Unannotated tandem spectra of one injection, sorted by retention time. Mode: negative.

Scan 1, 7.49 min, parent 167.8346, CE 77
52.7610	4
61.1303	4
62.2975	4
72.1069	4
74.8528	4
132.3376	4
132.8681	9
167.8349	100

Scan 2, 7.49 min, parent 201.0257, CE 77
59.0139	100
157.0363	5
176.9349	3
201.0264	6

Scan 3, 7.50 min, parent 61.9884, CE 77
45.9935	6
61.9885	100

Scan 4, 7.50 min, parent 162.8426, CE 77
42.7058	1
42.9618	2
84.6426	2
91.0141	2
162.8403	100

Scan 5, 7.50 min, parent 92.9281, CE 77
52.1644	3
92.9282	100

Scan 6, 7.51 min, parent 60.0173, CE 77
59.0140	1
60.0173	100

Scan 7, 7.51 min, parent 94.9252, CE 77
71.7835	4
76.9703	6
83.2141	4
85.0143	5
94.9253	100

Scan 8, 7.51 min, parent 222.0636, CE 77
52.9546	100
56.0260	80
120.1026	87

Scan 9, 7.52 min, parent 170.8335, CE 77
61.0118	1
70.0731	1
103.0102	1
128.9010	3
152.8144	1
154.0688	1
170.8336	100

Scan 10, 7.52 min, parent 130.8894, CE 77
52.0102	1
87.0454	1
130.8895	100

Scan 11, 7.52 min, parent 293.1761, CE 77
71.0140	4
192.1163	8
220.1469	61
221.1548	100
236.1056	55
274.8812	9

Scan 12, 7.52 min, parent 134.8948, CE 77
43.9902	1
63.9518	1
63.9566	1
92.0255	2
99.9260	14
134.8949	100

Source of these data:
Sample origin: Escherichia coli
Mass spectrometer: Thermo Orbitrap Exploris 240
Run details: material: bacterial cell pellet; dose: 4x MIC; time: 4 h; strain: clinical isolate
Title: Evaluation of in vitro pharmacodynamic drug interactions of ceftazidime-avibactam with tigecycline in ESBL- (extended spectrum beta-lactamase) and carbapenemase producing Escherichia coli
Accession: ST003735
